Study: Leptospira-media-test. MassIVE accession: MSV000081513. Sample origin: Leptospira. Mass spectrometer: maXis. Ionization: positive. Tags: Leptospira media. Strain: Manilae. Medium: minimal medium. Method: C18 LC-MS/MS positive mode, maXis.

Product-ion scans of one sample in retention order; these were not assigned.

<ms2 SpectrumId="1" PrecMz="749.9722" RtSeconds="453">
<mz>89.0608 133.0839 177.1143 239.1441 283.2632 284.2649 309.2805 481.2601 569.3152</mz>
<intensity>67 149 99 43 999 242 44 70 42</intensity>
</ms2>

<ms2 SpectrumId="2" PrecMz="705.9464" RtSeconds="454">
<mz>89.0592 133.0849 137.0592 177.1120 184.0689 243.1179 283.2628 284.2666 309.2797 375.1997</mz>
<intensity>94 217 40 43 55 51 999 204 93 58</intensity>
</ms2>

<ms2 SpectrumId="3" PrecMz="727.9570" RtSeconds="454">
<mz>89.0616 133.0864 177.1134 239.2349 283.2640 284.2678 708.7504</mz>
<intensity>92 105 84 47 999 149 44</intensity>
</ms2>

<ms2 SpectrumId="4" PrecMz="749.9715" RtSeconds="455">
<mz>89.0593 133.0842 155.0712 177.1108 261.1306 283.2291 283.2636 284.2647 393.2114</mz>
<intensity>90 208 56 56 41 42 999 198 44</intensity>
</ms2>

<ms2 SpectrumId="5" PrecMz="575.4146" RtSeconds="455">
<mz>99.0440 177.1131 283.2643 284.2670 573.3326 573.8422 575.4124</mz>
<intensity>13 13 101 24 42 14 999</intensity>
</ms2>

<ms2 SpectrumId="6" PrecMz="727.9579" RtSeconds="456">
<mz>89.0603 133.0846 199.0944 255.2325 283.2631 284.2642 309.2839 437.2379 705.4169 724.4471</mz>
<intensity>77 190 43 82 999 264 76 63 44 51</intensity>
</ms2>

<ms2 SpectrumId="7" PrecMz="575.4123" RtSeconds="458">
<mz>133.0825 283.2633 309.2762 573.3363 575.4137</mz>
<intensity>56 118 34 48 999</intensity>
</ms2>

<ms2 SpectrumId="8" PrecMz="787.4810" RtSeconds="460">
<mz>89.0568 123.1185 133.0845 265.2571 283.2648 309.2793 310.2823 664.4221 730.4678 752.4482 784.4694 784.9667 785.4630 787.4719</mz>
<intensity>47 44 94 50 73 689 157 56 65 53 98 123 47 999</intensity>
</ms2>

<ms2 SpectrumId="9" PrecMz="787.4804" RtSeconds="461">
<mz>133.0850 177.1127 283.2700 309.2771 310.2798 730.9529 752.4608 784.4719 784.9723 785.4564 787.4742</mz>
<intensity>141 78 93 658 185 59 46 104 87 56 999</intensity>
</ms2>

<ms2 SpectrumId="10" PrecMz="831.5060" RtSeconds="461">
<mz>89.0600 133.0877 137.0611 177.1130 309.2774 310.2777 311.2938 349.1812 708.4255 828.4896 829.0015 829.5002 829.9823 831.4983</mz>
<intensity>88 81 42 50 514 85 52 40 36 139 130 79 42 999</intensity>
</ms2>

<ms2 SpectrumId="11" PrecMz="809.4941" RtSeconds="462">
<mz>89.0609 133.0838 177.1098 309.2772 310.2838 311.2944 806.4830 806.9829 807.4695 809.4894</mz>
<intensity>154 186 52 766 95 51 103 151 75 999</intensity>
</ms2>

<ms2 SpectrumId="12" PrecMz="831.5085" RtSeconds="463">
<mz>87.0442 89.0610 133.0848 177.1132 309.2770 310.2864 311.2953 828.4880 829.0117 829.4793 831.5021</mz>
<intensity>49 60 254 70 534 152 58 185 96 62 999</intensity>
</ms2>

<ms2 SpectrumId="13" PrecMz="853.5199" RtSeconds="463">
<mz>133.0872 297.2797 309.2787 310.2831 311.2900 850.5032 851.0167 851.5389 853.5163</mz>
<intensity>119 58 567 178 95 115 114 243 999</intensity>
</ms2>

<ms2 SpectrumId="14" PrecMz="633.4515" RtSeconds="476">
<mz>311.2957 633.4550</mz>
<intensity>124 999</intensity>
</ms2>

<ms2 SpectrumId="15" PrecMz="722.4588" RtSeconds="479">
<mz>133.0879 311.2954 719.4309 719.9335 720.4279</mz>
<intensity>139 999 209 202 178</intensity>
</ms2>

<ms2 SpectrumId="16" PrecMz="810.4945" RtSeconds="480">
<mz>133.0855 177.1134 311.2939 312.2987 807.4751 807.9806 808.4836 810.4926</mz>
<intensity>121 46 457 161 42 45 61 999</intensity>
</ms2>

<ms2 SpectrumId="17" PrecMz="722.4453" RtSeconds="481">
<mz>89.0608 133.0837 177.1105 199.0981 311.2929 312.3055 578.5179 719.4328 720.4479 722.4451</mz>
<intensity>73 98 111 52 486 57 69 78 50 999</intensity>
</ms2>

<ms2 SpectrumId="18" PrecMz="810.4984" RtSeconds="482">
<mz>89.0588 133.0849 177.1077 311.2527 311.2936 312.2926 393.2051 481.2579 525.2868 722.4496 766.4788 807.4941 807.9988 808.4833 810.4954</mz>
<intensity>54 124 53 42 645 114 37 51 35 35 33 87 90 35 999</intensity>
</ms2>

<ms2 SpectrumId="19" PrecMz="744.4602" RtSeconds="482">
<mz>133.0859 287.1462 311.2484 311.2950 312.3039 313.2977 741.4432 741.9626 742.4574 744.4532</mz>
<intensity>90 42 43 594 92 37 158 60 44 999</intensity>
</ms2>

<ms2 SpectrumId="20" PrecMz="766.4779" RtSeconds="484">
<mz>89.0610 133.0862 177.1129 311.2934 312.2980 437.2374 678.9250 700.9327 722.4402 763.4623 763.9525 764.4547 766.4678</mz>
<intensity>53 100 36 657 155 39 29 28 28 84 58 42 999</intensity>
</ms2>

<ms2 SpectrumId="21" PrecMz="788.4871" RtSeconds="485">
<mz>89.0602 133.0848 177.1125 287.1480 311.2938 312.2968 481.2720 569.3067 722.4558 722.9550 785.4597 785.9711 786.4850 788.4817</mz>
<intensity>25 90 25 24 537 100 36 31 24 23 92 40 28 999</intensity>
</ms2>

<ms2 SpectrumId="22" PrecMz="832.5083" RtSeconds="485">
<mz>89.0576 133.0856 175.0998 177.1131 267.2697 311.2934 312.2979 525.2852 744.4427 744.9572 767.4771 829.4943 830.0109 830.4934 831.0012 832.5085</mz>
<intensity>45 142 28 64 28 602 113 32 32 37 29 83 97 67 38 999</intensity>
</ms2>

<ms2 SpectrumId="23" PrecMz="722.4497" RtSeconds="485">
<mz>89.0616 133.0841 177.1073 311.2951 312.2956 437.2429 719.4392 719.9347 722.4409</mz>
<intensity>64 166 70 750 144 36 151 105 999</intensity>
</ms2>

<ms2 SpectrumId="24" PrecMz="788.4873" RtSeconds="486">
<mz>89.0603 133.0869 177.1118 311.2956 312.2971 349.1862 700.4193 722.4424 785.4741 785.9645 786.4824 788.4811</mz>
<intensity>33 104 42 484 104 20 25 21 113 47 40 999</intensity>
</ms2>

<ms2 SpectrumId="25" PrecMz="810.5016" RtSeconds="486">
<mz>89.0582 133.0661 133.0850 175.0952 177.1096 311.2949 312.3006 313.3023 331.1760 375.1940 481.2628 722.4224 722.9410 744.4531 788.4930 807.4929 807.9845 808.4771 810.4965</mz>
<intensity>33 21 57 29 55 519 172 28 24 21 42 22 26 26 22 75 86 43 999</intensity>
</ms2>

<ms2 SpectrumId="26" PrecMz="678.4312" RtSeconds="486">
<mz>133.0872 311.2956 312.2993 675.4084 675.9092 676.4136</mz>
<intensity>294 999 131 225 110 89</intensity>
</ms2>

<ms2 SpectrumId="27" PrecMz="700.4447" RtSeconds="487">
<mz>97.1038 113.0585 133.0851 137.0580 177.1131 287.1494 311.2931 312.2954 393.2026 697.4252 697.9202 698.4198</mz>
<intensity>48 55 257 53 101 55 999 169 50 109 124 82</intensity>
</ms2>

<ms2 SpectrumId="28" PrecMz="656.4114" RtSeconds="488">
<mz>133.0849 309.2742 311.2932 312.2995 624.3807 653.3940 653.8916</mz>
<intensity>211 82 999 161 91 258 166</intensity>
</ms2>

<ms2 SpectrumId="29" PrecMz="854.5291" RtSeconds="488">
<mz>133.0858 177.1127 311.2952 312.2982 571.4267 744.9554 766.4703 788.4767 788.9902 851.5264 852.0072 852.5208 854.5180</mz>
<intensity>179 45 672 186 48 43 100 62 43 87 148 50 999</intensity>
</ms2>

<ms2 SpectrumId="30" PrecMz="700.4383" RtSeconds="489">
<mz>89.0618 133.0825 137.0583 177.1087 311.2941 312.2999 331.1719 668.4083 697.4251 697.9186 698.4304 700.4291</mz>
<intensity>62 65 25 24 541 72 29 23 81 39 36 999</intensity>
</ms2>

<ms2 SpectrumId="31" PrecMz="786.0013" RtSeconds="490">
<mz>89.0606 111.0437 133.0859 144.0802 311.2952 312.2971 313.3057 722.9376</mz>
<intensity>56 43 71 46 999 304 86 60</intensity>
</ms2>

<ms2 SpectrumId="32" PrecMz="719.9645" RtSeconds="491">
<mz>89.0582 133.0866 177.1102 311.2959 312.3016 717.4805 718.4079</mz>
<intensity>42 180 63 999 146 47 53</intensity>
</ms2>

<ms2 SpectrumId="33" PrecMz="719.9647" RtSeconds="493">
<mz>133.0859 177.1095 311.2954 312.3008 577.5137 578.5291 716.4645 717.4678</mz>
<intensity>120 79 999 149 138 84 173 110</intensity>
</ms2>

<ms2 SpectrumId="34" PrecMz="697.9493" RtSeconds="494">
<mz>133.0871 177.1111 311.2962 312.3040</mz>
<intensity>148 91 999 218</intensity>
</ms2>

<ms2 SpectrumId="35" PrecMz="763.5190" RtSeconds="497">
<mz>89.0606 283.2606 311.2948 760.4803 763.5195</mz>
<intensity>25 34 88 24 999</intensity>
</ms2>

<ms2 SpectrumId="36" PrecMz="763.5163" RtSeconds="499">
<mz>311.2945 760.4683 763.5175</mz>
<intensity>69 44 999</intensity>
</ms2>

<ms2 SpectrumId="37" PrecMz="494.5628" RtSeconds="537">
<mz>492.3061 494.5669</mz>
<intensity>43 999</intensity>
</ms2>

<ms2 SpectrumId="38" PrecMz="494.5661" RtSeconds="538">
<mz>491.2972 494.5655</mz>
<intensity>51 999</intensity>
</ms2>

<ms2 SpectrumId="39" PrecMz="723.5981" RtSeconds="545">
<mz>723.4702 723.6013</mz>
<intensity>21 999</intensity>
</ms2>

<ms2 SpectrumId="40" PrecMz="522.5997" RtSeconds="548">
<mz>521.3091 522.5963</mz>
<intensity>41 999</intensity>
</ms2>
